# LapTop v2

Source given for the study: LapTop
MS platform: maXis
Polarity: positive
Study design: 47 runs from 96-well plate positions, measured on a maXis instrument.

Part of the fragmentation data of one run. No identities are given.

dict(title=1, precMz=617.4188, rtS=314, peak_list={125.0949: 0.41, 153.0905: 0.28, 171.1000: 0.51, 185.1178: 0.36, 227.1285: 1.00, 228.1287: 0.31, 241.1434: 0.50, 393.2237: 0.32, 411.2360: 0.42, 415.2341: 0.28, 429.2486: 0.35, 430.2484: 0.24, 615.3322: 0.33, 615.3498: 0.27})

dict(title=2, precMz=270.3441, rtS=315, peak_list={101.9060: 0.32, 103.0534: 0.30, 139.0436: 0.35, 141.0627: 0.28, 153.0228: 0.28, 157.0686: 0.27, 158.1895: 1.00, 172.1166: 0.27, 173.1303: 0.27, 193.1939: 0.28, 194.0877: 0.26, 221.1176: 0.25, 225.0977: 0.30, 253.1131: 0.33})

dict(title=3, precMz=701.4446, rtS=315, peak_list={105.0677: 0.46, 109.0665: 0.52, 125.0944: 0.54, 246.1488: 0.53, 251.0843: 0.54, 366.0996: 0.48, 421.1235: 0.47, 471.3402: 0.46, 473.2586: 0.60, 539.3176: 1.00, 544.3321: 0.49, 687.4160: 0.50, 698.3846: 0.46, 699.4188: 0.72})

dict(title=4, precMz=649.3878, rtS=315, peak_list={207.0999: 0.64, 209.0798: 0.93, 211.0929: 0.67, 251.1248: 0.67, 319.1892: 0.64, 333.2032: 0.72, 335.2150: 0.73, 351.2039: 0.63, 363.2152: 0.70, 423.1935: 0.64, 433.2508: 0.84, 461.2021: 0.79, 646.4003: 0.81, 647.4066: 1.00})

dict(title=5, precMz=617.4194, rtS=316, peak_list={97.0991: 0.41, 125.0940: 0.87, 135.1137: 0.56, 157.1062: 0.64, 171.1028: 0.58, 185.1180: 0.50, 227.1268: 0.41, 241.1448: 0.64, 383.2023: 0.50, 401.2228: 0.46, 411.2279: 0.50, 429.2495: 0.44, 615.3381: 1.00, 615.3854: 0.55})

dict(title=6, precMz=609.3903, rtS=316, peak_list={125.0918: 0.44, 145.1025: 0.44, 163.1159: 0.60, 177.1700: 0.56, 195.1170: 0.50, 209.1169: 0.74, 213.1203: 0.47, 337.1096: 0.50, 421.2192: 0.79, 425.2118: 0.43, 427.3564: 0.48, 435.2407: 0.43, 607.3238: 0.75, 609.3952: 1.00})

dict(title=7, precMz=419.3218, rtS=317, peak_list={91.0524: 0.72, 104.0288: 0.78, 131.0672: 0.84, 139.0742: 0.68, 142.0755: 0.67, 149.1076: 0.72, 155.0838: 0.69, 179.1155: 0.73, 228.0942: 0.67, 241.1768: 0.68, 281.1320: 0.72, 291.1759: 0.73, 403.2624: 1.00, 417.2637: 0.77})

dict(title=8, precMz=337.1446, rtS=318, peak_list={104.8784: 0.33, 105.0316: 0.47, 145.1233: 0.39, 147.1087: 0.34, 150.0635: 0.29, 153.0673: 0.28, 160.9907: 1.00, 165.0096: 0.37, 165.9894: 0.28, 179.0007: 0.42, 186.9924: 0.31, 188.0165: 0.31, 219.0823: 0.30, 222.1244: 0.31})

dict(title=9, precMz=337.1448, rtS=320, peak_list={105.0332: 0.78, 107.0831: 0.48, 109.1050: 0.44, 115.0624: 0.48, 147.9854: 0.46, 148.9935: 0.46, 160.9920: 1.00, 161.9963: 0.68, 165.0146: 0.43, 178.9970: 0.64, 206.1088: 0.46, 257.1120: 0.46, 312.0806: 0.46, 335.2173: 0.58})

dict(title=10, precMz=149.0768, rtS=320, peak_list={64.0685: 0.08, 81.0297: 0.06, 105.0327: 1.00, 106.0360: 0.11})

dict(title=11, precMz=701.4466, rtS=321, peak_list={86.8905: 0.28, 125.0978: 0.28, 151.1127: 0.28, 166.0944: 0.23, 184.0728: 0.28, 217.1523: 0.25, 279.2114: 0.25, 337.1078: 0.36, 338.1070: 0.25, 369.2081: 0.24, 387.2130: 0.61, 389.2245: 0.29, 539.3175: 1.00, 540.3151: 0.32})

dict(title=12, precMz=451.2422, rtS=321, peak_list={105.0353: 0.10, 105.0704: 0.16, 113.0661: 0.10, 133.0668: 0.12, 147.0894: 0.11, 151.1128: 0.11, 167.0826: 0.12, 259.2177: 0.11, 307.1479: 0.16, 308.1580: 0.16, 379.1730: 1.00, 380.1708: 0.12, 448.2854: 0.13, 449.2873: 0.24})

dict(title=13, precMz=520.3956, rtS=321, peak_list={105.0646: 0.05, 107.0983: 0.05, 125.0012: 0.23, 171.0826: 0.05, 184.0737: 1.00, 185.0763: 0.08, 275.1248: 0.05, 333.2081: 0.05, 337.1049: 0.20, 338.0986: 0.05, 347.2306: 0.05, 401.2693: 0.05, 517.3121: 0.07, 518.3154: 0.06})

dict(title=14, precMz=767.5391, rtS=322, peak_list={99.0439: 0.42, 125.0969: 1.00, 163.1095: 0.65, 171.1049: 0.81, 193.1271: 0.66, 195.0999: 0.49, 211.0936: 0.57, 337.1058: 0.62, 353.2304: 0.82, 437.2110: 0.87, 449.2454: 0.42, 463.2691: 0.50, 579.3569: 0.97, 765.4277: 0.49})

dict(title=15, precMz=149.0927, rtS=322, peak_list={95.1196: 0.09, 102.0186: 0.08, 105.0088: 0.13, 105.0335: 1.00, 105.9523: 0.12, 106.0362: 0.09, 106.0772: 0.08, 106.9227: 0.07, 121.0338: 0.14, 149.0931: 0.09})

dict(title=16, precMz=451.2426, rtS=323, peak_list={157.0998: 0.08, 181.1191: 0.09, 193.0805: 0.16, 279.2086: 0.09, 305.2201: 0.08, 307.1518: 0.33, 308.1584: 0.21, 361.2430: 0.08, 379.1724: 1.00, 380.1277: 0.09, 380.1792: 0.28, 381.1851: 0.11, 417.2136: 0.08, 449.2805: 0.27})

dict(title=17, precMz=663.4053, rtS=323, peak_list={105.0687: 0.16, 125.0933: 0.17, 147.0790: 0.17, 213.1617: 0.15, 227.1352: 0.34, 249.1107: 1.00, 249.1583: 0.21, 281.1925: 0.16, 337.1250: 0.16, 437.2159: 0.26, 475.2329: 0.25, 476.2348: 0.18, 661.2826: 0.20, 661.3904: 0.40})

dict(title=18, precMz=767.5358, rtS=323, peak_list={157.0940: 0.39, 195.1091: 0.39, 275.1975: 0.39, 317.1993: 0.44, 353.2301: 0.38, 395.2058: 0.43, 411.2382: 0.39, 437.2202: 0.69, 579.3528: 1.00, 583.3035: 0.54, 764.4732: 0.48, 765.4005: 0.69, 765.4161: 0.65, 765.4503: 0.65})

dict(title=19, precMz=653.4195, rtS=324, peak_list={147.1139: 0.17, 158.1024: 0.15, 171.1044: 0.11, 227.1248: 0.19, 249.1620: 0.11, 255.1599: 0.17, 297.1995: 0.14, 337.1043: 1.00, 338.1082: 0.27, 339.2506: 0.16, 437.2115: 0.24, 465.2428: 0.37, 650.3479: 0.12, 651.3640: 0.21})

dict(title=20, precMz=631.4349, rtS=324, peak_list={121.1040: 0.39, 125.0959: 0.54, 171.1021: 0.53, 199.1293: 0.42, 227.1278: 0.68, 228.1324: 0.58, 255.1543: 1.00, 337.1025: 0.52, 397.2221: 0.52, 415.2383: 0.35, 425.2574: 0.47, 443.2664: 0.47, 577.3309: 0.37, 629.3790: 0.53})

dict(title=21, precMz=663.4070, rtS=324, peak_list={133.1019: 0.68, 159.1158: 0.63, 185.0943: 0.74, 225.1189: 0.57, 249.1152: 0.63, 250.1136: 0.54, 347.1685: 0.53, 351.2122: 0.67, 401.2361: 0.56, 437.2185: 0.61, 475.2395: 0.57, 505.2878: 0.61, 661.3749: 0.80, 661.3995: 1.00})

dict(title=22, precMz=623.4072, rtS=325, peak_list={97.0632: 0.50, 97.1031: 0.50, 148.0858: 0.35, 165.0916: 0.34, 209.1156: 1.00, 210.1215: 0.36, 211.0892: 0.38, 267.1561: 0.58, 289.1813: 0.39, 365.2186: 0.32, 435.2383: 0.51, 437.2132: 0.70, 491.3349: 0.34, 621.3823: 0.55})

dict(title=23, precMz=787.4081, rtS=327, peak_list={127.1211: 0.61, 137.0668: 0.57, 173.0981: 0.54, 184.1357: 0.53, 213.1414: 0.61, 227.1094: 0.87, 281.1281: 0.66, 325.1581: 0.54, 417.2419: 0.54, 435.3098: 0.54, 489.2718: 0.90, 568.3616: 0.51, 693.3825: 0.82, 715.3534: 1.00})

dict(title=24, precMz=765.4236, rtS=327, peak_list={106.0814: 0.13, 125.0680: 0.14, 135.0920: 0.10, 142.0842: 0.10, 173.0955: 0.50, 227.1097: 1.00, 228.1140: 0.20, 281.1235: 0.36, 395.2465: 0.11, 449.2624: 0.10, 451.2594: 0.13, 761.4833: 0.13, 762.4532: 0.19, 763.4573: 0.17})

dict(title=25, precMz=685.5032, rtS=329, peak_list={119.0932: 0.40, 135.0917: 0.33, 161.1482: 0.33, 181.0951: 0.30, 267.1770: 0.30, 339.2145: 0.41, 439.2888: 0.35, 497.3552: 0.33, 511.3721: 0.31, 667.4805: 0.30, 669.4536: 0.37, 682.4613: 0.37, 683.4210: 1.00, 683.4653: 0.61})

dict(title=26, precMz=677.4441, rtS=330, peak_list={107.0874: 0.29, 109.1008: 0.25, 119.0844: 0.32, 163.0746: 0.32, 179.1023: 0.25, 183.1149: 0.34, 185.1347: 0.23, 203.1393: 0.23, 223.1418: 0.37, 365.1289: 0.52, 515.3184: 1.00, 517.2546: 0.28, 519.2873: 0.28, 675.3929: 0.35})

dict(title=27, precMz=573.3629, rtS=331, peak_list={98.9854: 0.12, 155.0096: 0.21, 239.2407: 0.09, 261.0386: 0.09, 267.1678: 0.13, 275.1265: 0.09, 291.1617: 0.09, 291.1910: 0.08, 313.2735: 1.00, 314.2775: 0.19, 319.1855: 0.15, 335.0701: 0.09, 335.1805: 0.09, 413.2059: 0.11})

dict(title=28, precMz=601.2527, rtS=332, peak_list={173.1367: 0.27, 211.0982: 0.54, 243.1684: 0.34, 281.0994: 0.61, 285.1405: 0.25, 291.2042: 0.30, 293.1746: 0.30, 332.1842: 0.56, 417.2158: 0.25, 507.1961: 0.29, 508.1834: 0.28, 580.3598: 0.31, 598.3543: 0.31, 599.3593: 1.00})

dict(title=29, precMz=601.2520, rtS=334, peak_list={107.0852: 0.65, 153.0894: 0.85, 171.1029: 1.00, 211.0975: 0.94, 227.1273: 0.84, 233.1118: 0.88, 281.0981: 0.71, 291.1522: 0.64, 291.2031: 0.68, 333.1968: 0.68, 377.2047: 0.63, 401.2450: 0.68, 461.2715: 0.81, 599.3420: 0.68})

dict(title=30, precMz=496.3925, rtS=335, peak_list={98.9844: 0.06, 104.1068: 0.16, 105.1140: 0.04, 125.0000: 0.26, 166.0637: 0.09, 184.0731: 1.00, 185.0757: 0.07, 223.1361: 0.02, 258.1092: 0.03, 313.2724: 0.06, 314.2779: 0.03, 478.3266: 0.04})

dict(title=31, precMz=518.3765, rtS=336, peak_list={104.1071: 0.31, 119.0842: 0.16, 145.1184: 0.16, 147.1159: 0.24, 313.2737: 0.30, 375.2264: 0.21, 419.2412: 0.27, 459.2484: 1.00, 460.2498: 0.41, 475.2627: 0.18, 501.3151: 0.16, 502.3137: 0.20, 515.2953: 0.17, 516.2905: 0.21})

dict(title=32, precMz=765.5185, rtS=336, peak_list={145.1075: 0.34, 173.0892: 0.33, 211.0916: 0.32, 251.1280: 0.43, 351.2071: 0.44, 355.2178: 0.30, 377.2441: 0.30, 437.2133: 0.39, 459.2468: 0.44, 577.3401: 0.42, 609.3016: 0.33, 762.4574: 0.33, 763.4279: 1.00, 763.4945: 0.72})

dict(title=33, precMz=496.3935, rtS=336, peak_list={98.9846: 0.06, 104.1064: 0.22, 124.9995: 0.37, 166.0613: 0.13, 184.0738: 1.00, 185.0751: 0.09, 258.1107: 0.02, 264.8636: 0.02, 313.2762: 0.02, 478.3221: 0.04, 479.3333: 0.02})

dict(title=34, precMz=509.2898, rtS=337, peak_list={135.0780: 0.11, 177.1648: 0.12, 184.0750: 0.11, 193.0875: 0.10, 209.0759: 0.10, 249.1074: 0.11, 251.1270: 0.21, 295.3129: 0.11, 307.1507: 0.11, 365.1938: 0.51, 379.1654: 0.14, 437.2132: 1.00, 438.2179: 0.50, 506.2790: 0.11})

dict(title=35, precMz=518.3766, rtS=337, peak_list={124.9954: 0.60, 135.1115: 0.36, 146.9821: 0.42, 147.0798: 0.42, 163.1129: 0.38, 184.0728: 0.39, 265.1582: 0.49, 313.2856: 0.40, 314.2731: 0.38, 347.2231: 0.37, 459.2484: 1.00, 460.2453: 0.40, 515.2969: 0.38, 515.3593: 0.50})

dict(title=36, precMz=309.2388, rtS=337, peak_list={105.0850: 0.08, 108.0277: 0.09, 109.0276: 0.20, 123.0458: 0.10, 137.0578: 0.07, 139.9291: 0.07, 154.0776: 0.07, 165.0912: 1.00, 165.1308: 0.11, 166.0911: 0.12, 167.1094: 0.12, 193.1229: 0.12, 205.1611: 0.07, 245.1894: 0.10})

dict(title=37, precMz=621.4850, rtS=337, peak_list={157.1012: 0.55, 165.0856: 0.65, 170.1242: 0.39, 295.2128: 0.49, 307.1667: 0.50, 335.1746: 0.41, 353.1793: 0.53, 447.2905: 0.43, 562.3815: 0.65, 601.3550: 0.48, 618.3329: 0.51, 619.3539: 0.41, 619.3711: 1.00, 619.4227: 0.48})

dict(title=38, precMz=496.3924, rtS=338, peak_list={98.9830: 0.09, 104.1046: 0.15, 124.9987: 0.35, 159.1190: 0.05, 163.1222: 0.05, 166.0620: 0.20, 184.0740: 1.00, 185.0765: 0.14, 227.0564: 0.05, 267.1599: 0.07, 313.2804: 0.10, 375.1961: 0.06, 478.3326: 0.08, 494.3142: 0.07})

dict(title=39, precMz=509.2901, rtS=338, peak_list={171.0956: 0.33, 178.0818: 0.19, 193.0831: 0.38, 196.1288: 0.20, 251.1352: 0.31, 279.1617: 0.19, 307.1516: 0.29, 365.1964: 0.30, 395.1746: 0.26, 404.4900: 0.20, 437.2173: 1.00, 438.2131: 0.45, 507.3055: 0.30, 507.3777: 0.20})

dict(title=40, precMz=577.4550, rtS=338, peak_list={125.0965: 0.47, 165.0837: 0.44, 193.1214: 0.41, 209.0858: 0.42, 281.1320: 0.45, 291.1979: 0.52, 293.2106: 0.54, 294.2132: 0.45, 363.2125: 0.47, 405.2147: 0.45, 433.2181: 0.42, 445.2754: 0.43, 509.2414: 0.75, 575.3293: 1.00})

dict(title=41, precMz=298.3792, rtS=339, peak_list={78.9895: 0.32, 95.0807: 0.29, 105.0678: 0.31, 121.0994: 0.29, 158.1864: 0.60, 159.1907: 0.32, 176.1419: 0.31, 181.0528: 0.36, 182.1059: 0.29, 183.1325: 0.34, 186.2200: 1.00, 268.0153: 0.34, 268.1130: 0.30, 283.1093: 0.32})

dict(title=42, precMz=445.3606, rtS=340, peak_list={114.8386: 0.51, 119.0858: 0.54, 144.0902: 0.52, 155.1730: 0.53, 159.1215: 0.59, 165.1347: 1.00, 191.1102: 0.88, 196.0654: 0.52, 199.0897: 0.53, 278.1757: 0.50, 312.1580: 0.52, 336.1994: 0.64, 373.0268: 0.50, 443.2480: 0.82})

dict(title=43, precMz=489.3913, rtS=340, peak_list={97.0963: 0.50, 107.0897: 0.50, 167.1237: 0.52, 170.9344: 0.50, 195.1170: 1.00, 269.1898: 0.61, 279.2281: 0.64, 281.1686: 0.81, 283.1762: 0.54, 288.1490: 0.50, 443.2862: 0.52, 473.3147: 0.50, 486.0939: 0.56, 487.3199: 0.97})

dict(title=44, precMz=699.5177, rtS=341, peak_list={107.0845: 0.24, 133.0989: 0.25, 159.1182: 0.25, 191.0691: 0.21, 191.1021: 0.23, 225.1189: 0.21, 227.1238: 0.54, 289.1655: 0.21, 407.2449: 0.24, 493.3295: 0.34, 511.3346: 1.00, 576.4050: 0.24, 681.4308: 0.38, 697.4196: 0.83})

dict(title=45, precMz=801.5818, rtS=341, peak_list={125.0963: 0.83, 135.1208: 1.00, 179.1129: 0.68, 183.1062: 0.86, 227.1275: 0.94, 273.1772: 0.95, 349.1942: 0.64, 387.2607: 0.76, 405.1889: 0.72, 509.2806: 0.74, 543.3867: 0.69, 589.3336: 0.75, 613.3621: 0.76, 787.4316: 0.69})

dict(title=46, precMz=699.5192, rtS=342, peak_list={97.1043: 0.25, 107.0882: 0.24, 135.0827: 0.20, 159.0808: 0.22, 181.0986: 0.22, 189.1237: 0.22, 211.0924: 0.32, 419.2225: 0.23, 431.2396: 0.20, 511.3399: 1.00, 512.3447: 0.25, 681.4374: 0.50, 696.4163: 0.30, 697.4299: 0.51})

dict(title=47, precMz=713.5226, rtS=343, peak_list={125.1004: 0.30, 145.0947: 0.30, 171.0999: 0.30, 179.1052: 0.31, 184.0722: 0.31, 219.0904: 0.37, 225.1159: 0.34, 227.1297: 0.43, 233.1194: 0.33, 365.1436: 0.68, 366.1424: 0.36, 401.2237: 0.34, 523.3083: 0.30, 711.4088: 1.00})

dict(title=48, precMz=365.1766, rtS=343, peak_list={64.9888: 0.38, 105.0323: 1.00, 158.0776: 0.36, 163.0745: 0.38, 165.1019: 0.37, 169.0033: 0.34, 169.1197: 0.32, 203.0603: 0.37, 223.1722: 0.38, 254.1082: 0.36, 263.1517: 0.34, 283.1801: 0.41, 292.3008: 0.37, 363.2362: 0.34})

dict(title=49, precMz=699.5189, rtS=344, peak_list={105.0701: 0.36, 107.0840: 0.72, 143.1087: 0.37, 163.0778: 0.57, 163.1128: 0.38, 171.1117: 0.40, 211.0951: 0.38, 213.1166: 0.47, 357.2053: 0.56, 361.1925: 0.54, 365.1385: 1.00, 511.3401: 0.69, 681.4197: 0.39, 697.4274: 0.83})

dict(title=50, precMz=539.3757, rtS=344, peak_list={95.0810: 1.00, 103.0457: 0.63, 105.0375: 0.67, 109.0658: 0.69, 111.0405: 0.77, 119.0470: 0.77, 135.0820: 0.64, 155.0734: 0.63, 188.0779: 0.71, 211.0532: 0.66, 245.1357: 0.90, 499.3222: 0.67, 519.3268: 0.76, 537.3315: 0.85})

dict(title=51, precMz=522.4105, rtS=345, peak_list={91.1264: 0.19, 145.1033: 0.25, 149.0910: 0.23, 153.1288: 0.19, 165.0734: 0.22, 175.1457: 0.19, 184.0743: 1.00, 305.2172: 0.18, 365.1389: 0.28, 367.2728: 0.19, 433.3240: 0.21, 471.2127: 0.20, 519.3248: 0.21, 520.3297: 0.60})

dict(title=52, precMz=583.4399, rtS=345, peak_list={98.0706: 0.17, 119.1054: 0.18, 153.0922: 0.22, 163.1030: 0.18, 167.0664: 0.17, 175.1115: 0.17, 239.1170: 0.23, 263.1640: 0.20, 293.2034: 0.18, 331.1777: 0.26, 339.2524: 0.24, 353.1700: 0.18, 527.2563: 0.19, 581.3631: 1.00})

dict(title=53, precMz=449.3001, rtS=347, peak_list={93.0268: 0.62, 99.0438: 1.00, 121.0992: 0.74, 156.0957: 0.62, 180.0720: 0.69, 187.1475: 0.78, 221.0762: 0.65, 229.1162: 0.65, 233.1582: 0.72, 333.2074: 0.91, 336.1371: 0.72, 403.1734: 0.65, 419.4168: 0.74, 447.2686: 0.72})

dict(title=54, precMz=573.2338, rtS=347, peak_list={121.0998: 0.59, 123.0813: 0.49, 145.1003: 0.47, 147.1185: 0.57, 233.0780: 1.00, 277.1751: 0.57, 293.2104: 0.46, 337.0934: 0.48, 361.1886: 0.65, 385.2255: 0.52, 459.2351: 0.46, 529.3361: 0.46, 570.3004: 0.46, 571.3496: 0.53})

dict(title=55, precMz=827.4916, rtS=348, peak_list={184.0720: 0.40, 189.0951: 0.40, 307.1470: 0.49, 325.1560: 0.52, 341.1490: 0.38, 379.1705: 0.41, 415.1939: 0.40, 467.1927: 0.39, 471.2206: 0.48, 525.2336: 0.54, 529.2607: 0.50, 543.3322: 0.38, 755.3807: 1.00, 823.4658: 0.44})

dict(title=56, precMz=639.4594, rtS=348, peak_list={109.0992: 0.71, 129.0670: 0.66, 147.1208: 0.71, 151.1128: 0.55, 171.0748: 0.56, 185.0982: 0.56, 187.1140: 0.46, 202.1674: 0.44, 227.1412: 0.48, 243.1343: 0.54, 417.2658: 0.47, 467.2719: 0.48, 620.3881: 0.46, 637.3582: 1.00})

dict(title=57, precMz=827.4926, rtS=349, peak_list={109.0989: 0.47, 253.1461: 0.75, 284.3284: 0.50, 309.1634: 0.55, 311.1932: 0.49, 325.1618: 0.66, 379.1765: 0.64, 400.2071: 0.51, 453.2107: 0.91, 471.2236: 0.77, 643.3841: 0.49, 755.3820: 1.00, 825.5079: 0.51, 825.5409: 0.58})

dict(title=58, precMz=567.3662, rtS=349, peak_list={153.0906: 0.38, 223.0943: 0.33, 238.1158: 0.23, 293.1636: 0.28, 357.2198: 0.26, 365.1420: 0.30, 365.1953: 0.26, 379.2137: 0.28, 423.2330: 0.82, 437.2341: 0.36, 495.2542: 1.00, 496.2598: 0.52, 565.2997: 0.69, 565.3608: 0.45})

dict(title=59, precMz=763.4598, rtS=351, peak_list={146.9817: 0.09, 203.0456: 0.02, 221.0552: 0.07, 321.1430: 0.20, 322.1466: 0.04, 365.1365: 0.08, 421.2335: 1.00, 422.2357: 0.18, 423.2381: 0.03})

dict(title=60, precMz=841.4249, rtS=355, peak_list={97.0669: 0.22, 234.1493: 0.30, 311.1469: 0.23, 345.2065: 0.26, 365.1364: 1.00, 366.1412: 0.44, 423.2376: 0.31, 497.3706: 0.25, 499.3011: 0.26, 503.2788: 0.24, 748.3526: 0.21, 837.5374: 0.21, 838.4423: 0.24, 839.5268: 0.33})

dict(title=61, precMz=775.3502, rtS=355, peak_list={109.0999: 0.08, 121.0628: 0.10, 121.0950: 0.10, 125.1021: 0.08, 175.1089: 0.08, 193.1167: 0.09, 365.1348: 1.00, 366.1413: 0.29, 431.2412: 0.10, 433.3080: 0.08, 435.2737: 0.11, 559.3288: 0.10, 773.4697: 0.16, 773.5312: 0.09})

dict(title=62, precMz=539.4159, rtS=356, peak_list={98.0193: 0.41, 109.0635: 0.59, 123.0635: 0.36, 142.0825: 0.40, 145.1003: 0.37, 189.0922: 0.60, 225.1147: 0.64, 247.1035: 0.38, 271.1560: 0.41, 365.1360: 0.38, 379.2162: 0.45, 483.2633: 0.37, 511.3464: 0.54, 537.3454: 1.00})

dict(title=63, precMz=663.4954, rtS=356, peak_list={125.0943: 0.07, 171.0982: 0.09, 227.1283: 0.21, 245.1381: 0.31, 246.1383: 0.06, 313.2719: 0.21, 319.2201: 0.06, 365.1356: 1.00, 366.1380: 0.30, 367.1453: 0.07, 483.3724: 0.11, 484.3667: 0.07, 661.3969: 0.11, 661.4164: 0.17})

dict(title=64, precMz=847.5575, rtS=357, peak_list={127.0396: 0.19, 283.0951: 0.16, 313.2814: 0.19, 347.0961: 0.38, 405.1384: 0.26, 429.1730: 0.49, 497.3066: 0.36, 591.2263: 1.00, 592.2330: 0.30, 659.3625: 0.49, 660.3574: 0.19, 685.4142: 0.37, 686.4171: 0.21, 843.3389: 0.16})

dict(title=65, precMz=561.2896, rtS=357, peak_list={93.0652: 0.48, 109.1052: 0.49, 163.1094: 0.69, 179.1793: 0.49, 195.1142: 0.42, 261.1470: 0.46, 321.1669: 0.46, 345.1961: 0.74, 365.1377: 0.44, 447.2693: 0.54, 449.3565: 0.37, 558.3480: 0.37, 559.3219: 1.00, 559.3594: 0.68})

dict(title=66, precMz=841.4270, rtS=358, peak_list={133.1018: 0.52, 147.1158: 0.39, 227.0887: 0.60, 227.1327: 0.41, 251.1303: 0.43, 270.0945: 0.38, 281.0953: 0.54, 499.2747: 0.37, 533.2684: 0.43, 591.2181: 0.61, 685.4232: 0.40, 771.4781: 0.39, 839.5137: 0.58, 839.5638: 1.00})

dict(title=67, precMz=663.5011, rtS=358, peak_list={107.0856: 0.39, 119.0850: 0.34, 123.1165: 0.39, 153.0947: 0.36, 163.1149: 0.47, 205.1210: 0.33, 227.1300: 0.58, 245.1406: 0.57, 313.2742: 0.59, 314.2732: 0.37, 365.1332: 1.00, 483.3644: 0.38, 661.3960: 0.66, 661.4431: 0.47})

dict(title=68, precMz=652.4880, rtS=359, peak_list={125.0011: 0.10, 161.1371: 0.03, 166.0610: 0.04, 184.0736: 1.00, 185.0777: 0.07, 195.1154: 0.04, 337.1038: 0.05, 366.1303: 0.05, 433.3034: 0.04, 497.3427: 0.05, 613.4032: 0.05, 649.4227: 0.05, 650.3878: 0.04, 650.4338: 0.04})

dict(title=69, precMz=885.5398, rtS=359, peak_list={245.1477: 0.45, 311.1808: 0.42, 365.1960: 0.44, 383.2048: 0.42, 453.2004: 0.41, 529.2585: 0.50, 583.2758: 0.52, 741.3816: 0.41, 813.4172: 0.55, 814.4324: 0.89, 882.5060: 0.53, 883.4962: 0.48, 883.5394: 0.49, 883.5973: 1.00})

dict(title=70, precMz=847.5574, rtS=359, peak_list={107.0841: 0.55, 184.0739: 0.97, 195.0976: 0.43, 429.1705: 0.69, 430.1600: 0.37, 507.3161: 0.43, 563.3679: 0.37, 591.2261: 0.75, 659.3631: 0.58, 661.3708: 0.41, 675.4393: 0.38, 685.4248: 0.49, 807.9738: 0.43, 845.4919: 1.00})

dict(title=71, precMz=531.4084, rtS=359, peak_list={105.0699: 0.37, 125.0936: 0.47, 171.1027: 0.74, 172.1074: 0.42, 175.1142: 0.28, 205.1195: 0.32, 227.1278: 0.44, 252.1273: 0.28, 331.1612: 0.28, 369.2238: 0.30, 371.2404: 0.26, 415.2836: 0.41, 528.4581: 0.27, 529.3431: 1.00})

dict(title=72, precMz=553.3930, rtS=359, peak_list={105.0700: 0.42, 161.1335: 0.39, 165.0886: 0.94, 195.1382: 0.37, 211.0924: 0.50, 227.1267: 0.78, 263.2079: 0.46, 291.1959: 0.60, 365.2353: 0.73, 369.2241: 0.46, 393.2174: 0.59, 409.2274: 0.57, 435.2769: 0.40, 551.3541: 1.00})

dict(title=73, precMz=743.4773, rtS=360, peak_list={95.0863: 0.05, 97.1014: 0.07, 109.1009: 0.05, 125.0962: 0.24, 153.0911: 0.08, 171.1020: 0.20, 227.1274: 0.07, 228.1289: 0.06, 239.2374: 0.05, 245.1408: 0.06, 313.2728: 0.16, 483.3691: 1.00, 484.3698: 0.37, 741.4279: 0.05})

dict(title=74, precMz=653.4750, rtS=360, peak_list={98.9825: 0.06, 119.0830: 0.07, 124.9980: 0.08, 184.0726: 1.00, 199.1178: 0.08, 200.1123: 0.06, 333.1763: 0.07, 365.1362: 0.10, 465.2944: 0.21, 611.3671: 0.06, 635.3926: 0.08, 636.3984: 0.08, 651.4168: 0.29, 651.9171: 0.12})

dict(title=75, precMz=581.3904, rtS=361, peak_list={125.0984: 0.17, 211.0958: 0.32, 227.1291: 0.19, 301.1370: 0.67, 353.1932: 0.18, 371.2421: 0.29, 391.2127: 0.22, 393.2264: 1.00, 394.2266: 0.44, 437.2169: 0.59, 438.2129: 0.17, 537.3127: 0.17, 578.3618: 0.27, 579.3138: 0.89})

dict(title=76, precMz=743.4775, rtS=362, peak_list={95.0846: 0.07, 97.0998: 0.07, 125.0945: 0.15, 135.0793: 0.07, 171.1009: 0.12, 172.1035: 0.06, 245.1416: 0.14, 313.2732: 0.18, 399.2355: 0.06, 483.3677: 1.00, 484.3699: 0.23, 485.3757: 0.10, 740.4664: 0.06, 741.4361: 0.09})

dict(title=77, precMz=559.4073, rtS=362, peak_list={125.0958: 0.30, 135.0839: 0.18, 171.0999: 0.47, 172.1094: 0.23, 187.1452: 0.31, 227.1272: 1.00, 228.1320: 0.19, 283.1523: 0.18, 283.2244: 0.64, 363.2176: 0.19, 371.2389: 0.37, 415.2366: 0.25, 541.3392: 0.19, 556.8417: 0.21})

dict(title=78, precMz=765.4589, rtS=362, peak_list={93.0710: 0.22, 203.0521: 0.29, 283.0186: 1.00, 284.0239: 0.24, 449.2620: 0.21, 483.3643: 0.24, 484.3619: 0.20, 487.3041: 0.32, 505.3507: 0.58, 506.3528: 0.21, 507.3414: 0.20, 763.4194: 0.37, 763.4764: 0.25, 765.4543: 0.54})

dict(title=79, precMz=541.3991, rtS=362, peak_list={171.1065: 0.21, 239.1476: 0.20, 245.1289: 0.18, 246.0793: 0.19, 261.1089: 1.00, 262.1138: 0.18, 265.1364: 0.21, 267.1238: 0.18, 267.1594: 0.68, 301.1412: 0.22, 333.2041: 0.17, 538.3395: 0.24, 539.3071: 0.25, 539.3549: 0.60})

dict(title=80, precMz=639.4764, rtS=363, peak_list={105.0675: 0.09, 124.9975: 0.13, 127.0371: 0.09, 155.0680: 0.06, 171.0685: 0.05, 184.0736: 1.00, 185.0773: 0.07, 243.1199: 0.05, 341.2098: 0.06, 365.1353: 0.45, 375.2050: 0.08, 637.3535: 0.07, 637.3896: 0.07, 637.4084: 0.06})

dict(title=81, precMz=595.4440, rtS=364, peak_list={155.0672: 0.18, 171.0621: 0.17, 199.0962: 0.18, 243.1179: 0.40, 271.1533: 0.20, 301.1400: 0.17, 319.2236: 1.00, 320.2311: 0.40, 321.2106: 0.17, 321.2390: 0.17, 325.1698: 0.18, 509.2675: 0.29, 593.3218: 0.31, 593.3710: 0.29})

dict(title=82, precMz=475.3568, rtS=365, peak_list={149.0980: 0.60, 181.0988: 0.42, 182.1301: 0.38, 207.0979: 0.48, 227.1283: 0.51, 283.1763: 0.59, 321.3240: 0.39, 378.7211: 0.41, 416.2782: 0.41, 444.9878: 0.39, 457.2951: 0.44, 458.2907: 0.47, 473.2803: 0.63, 473.3406: 1.00})

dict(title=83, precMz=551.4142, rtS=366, peak_list={121.0687: 0.39, 125.0680: 0.38, 127.0321: 0.63, 186.0863: 0.58, 200.0981: 0.61, 215.0813: 0.46, 233.1098: 0.39, 425.2190: 0.39, 465.2490: 0.62, 466.2492: 0.48, 533.3495: 0.43, 535.3460: 0.41, 548.3592: 0.81, 549.3785: 1.00})

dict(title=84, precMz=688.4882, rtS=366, peak_list={109.1002: 0.21, 146.9803: 0.61, 163.1049: 0.20, 171.1032: 0.24, 184.0729: 0.53, 229.1615: 0.20, 347.2293: 0.21, 505.3484: 0.94, 506.3567: 0.29, 573.2816: 0.19, 629.3392: 1.00, 630.3449: 0.63, 669.4263: 0.19, 684.4439: 0.18})

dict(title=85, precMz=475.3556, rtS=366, peak_list={121.1045: 1.00, 123.0812: 0.73, 137.0996: 0.46, 173.1314: 0.59, 189.9792: 0.45, 227.1670: 0.45, 263.1736: 0.73, 271.1692: 0.73, 316.1865: 0.55, 334.7206: 0.51, 359.2172: 0.58, 391.1740: 0.50, 473.2918: 0.93, 473.3285: 0.58})

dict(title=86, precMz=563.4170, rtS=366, peak_list={121.1000: 0.15, 163.0764: 0.12, 225.1164: 0.16, 251.1603: 0.13, 267.1169: 0.16, 267.1559: 0.17, 267.1839: 0.15, 317.2137: 0.16, 373.2263: 0.13, 447.2783: 0.13, 505.2990: 0.16, 547.3629: 0.21, 560.3159: 0.21, 561.3347: 1.00})

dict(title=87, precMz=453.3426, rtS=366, peak_list={124.1225: 0.41, 133.1007: 0.45, 188.1227: 0.45, 235.1971: 0.43, 264.1540: 0.49, 268.1617: 0.43, 277.1053: 0.42, 319.2262: 0.44, 366.1911: 0.42, 434.2349: 0.47, 435.3918: 0.43, 450.3178: 0.77, 451.2489: 0.75, 451.3118: 1.00})

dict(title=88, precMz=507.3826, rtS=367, peak_list={127.0473: 0.52, 133.1449: 0.33, 135.1233: 0.39, 155.0758: 0.33, 168.9709: 0.32, 213.0933: 0.32, 243.1353: 0.41, 244.1353: 0.47, 259.1364: 0.46, 267.1753: 0.52, 293.2292: 0.38, 421.2430: 0.46, 422.2520: 0.46, 505.3544: 1.00})

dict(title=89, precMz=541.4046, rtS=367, peak_list={135.1290: 0.12, 163.0879: 0.16, 184.0830: 0.15, 195.9093: 0.11, 227.1468: 0.26, 245.1597: 0.11, 261.1245: 0.20, 267.1735: 0.11, 319.2393: 0.11, 353.2691: 0.12, 385.3279: 0.13, 441.3204: 0.11, 538.3737: 0.12, 539.3882: 1.00})

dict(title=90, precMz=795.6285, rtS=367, peak_list={107.0556: 0.46, 253.1659: 0.62, 280.7417: 0.44, 315.2107: 0.49, 319.2455: 0.58, 353.2168: 0.52, 383.1878: 0.50, 390.3329: 0.48, 469.3682: 0.44, 481.3666: 0.48, 537.2997: 0.52, 656.3102: 0.44, 793.5246: 0.44, 793.5767: 1.00})

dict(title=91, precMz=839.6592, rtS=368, peak_list={157.1125: 0.51, 169.0965: 0.57, 239.1449: 0.53, 277.1917: 0.62, 293.2292: 0.56, 295.2246: 0.55, 361.2314: 0.50, 365.2589: 0.47, 509.3667: 0.51, 543.3677: 0.56, 546.4095: 0.57, 563.3854: 0.53, 837.5653: 1.00, 837.6154: 0.96})
